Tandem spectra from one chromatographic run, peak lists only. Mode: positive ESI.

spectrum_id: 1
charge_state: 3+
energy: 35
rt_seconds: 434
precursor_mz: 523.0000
moz: [133.0850, 173.4537, 173.4633, 189.6796, 199.1243, 221.1377, 821.4035, 940.9313, 1037.3416, 1182.7521]
intensity: [269, 306, 999, 117, 158, 185, 118, 114, 153, 131]

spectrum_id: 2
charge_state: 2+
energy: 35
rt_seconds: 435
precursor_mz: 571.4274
moz: [133.0851, 147.3446, 147.3537, 147.3634, 147.3737, 173.4575, 177.1113, 429.4178, 906.9436, 911.1527]
intensity: [999, 416, 438, 318, 375, 552, 413, 333, 345, 353]

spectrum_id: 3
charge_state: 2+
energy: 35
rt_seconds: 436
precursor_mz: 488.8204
moz: [173.4628, 184.2970, 217.5088, 219.9530, 244.4746, 245.5021, 292.2688, 317.4100, 339.0620, 635.5563]
intensity: [999, 738, 685, 664, 720, 665, 714, 716, 770, 765]

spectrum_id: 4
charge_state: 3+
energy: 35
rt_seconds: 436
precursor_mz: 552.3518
moz: [173.4579, 177.1112, 221.1379, 320.4535, 403.8810, 535.4542, 569.5794, 1036.4589, 1210.4832, 1238.7448]
intensity: [999, 622, 966, 504, 528, 876, 610, 558, 504, 495]

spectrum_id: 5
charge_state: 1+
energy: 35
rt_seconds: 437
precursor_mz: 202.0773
moz: [55.0353, 76.0438, 87.0850, 102.0908, 102.1419, 202.0768]
intensity: [32, 33, 31, 65, 41, 999]

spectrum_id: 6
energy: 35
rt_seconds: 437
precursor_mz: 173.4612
moz: [92.8783, 122.1536, 125.0815, 141.0763, 152.1752, 154.0600]
intensity: [697, 689, 664, 999, 711, 650]

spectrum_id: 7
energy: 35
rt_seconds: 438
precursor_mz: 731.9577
moz: [87.0440, 89.0599, 133.0864, 177.1124, 251.3154, 342.2908, 635.2716]
intensity: [133, 999, 577, 248, 118, 122, 116]

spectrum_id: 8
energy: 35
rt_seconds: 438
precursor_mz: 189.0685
moz: [74.0054, 74.9571, 120.9642, 121.9719, 179.0483, 189.0685]
intensity: [133, 99, 272, 132, 126, 999]

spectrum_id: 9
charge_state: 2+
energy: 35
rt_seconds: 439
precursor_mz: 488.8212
moz: [147.3462, 147.3554, 147.3646, 147.3836, 173.4623, 469.4875, 504.7929, 671.2009, 796.9079, 858.9792]
intensity: [678, 999, 760, 496, 891, 648, 489, 648, 586, 488]

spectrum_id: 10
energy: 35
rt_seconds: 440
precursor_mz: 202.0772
moz: [55.9480, 58.0379, 58.0648, 102.0908, 117.1408, 143.1650, 179.1266, 202.0768]
intensity: [31, 31, 34, 40, 38, 32, 29, 999]

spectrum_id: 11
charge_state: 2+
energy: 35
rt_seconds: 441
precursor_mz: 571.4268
moz: [133.0853, 142.1076, 173.4553, 173.4628, 175.0961, 177.1111, 326.7155, 341.5645, 679.4094, 1139.6517]
intensity: [999, 324, 302, 648, 320, 658, 315, 309, 322, 397]

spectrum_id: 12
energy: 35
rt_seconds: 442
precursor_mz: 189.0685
moz: [86.8807, 120.9644, 121.9722, 179.9675, 189.0685]
intensity: [141, 306, 178, 126, 999]

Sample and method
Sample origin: Homo sapiens
MS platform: Obitrap ID-X Tribrid
Sample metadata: material: tibial bone; decomposition stage: Skeletonised; clinical group: deceased body donor; method: HILIC, positive ESI, metabolomics; time: 219 days post-mortem
Project: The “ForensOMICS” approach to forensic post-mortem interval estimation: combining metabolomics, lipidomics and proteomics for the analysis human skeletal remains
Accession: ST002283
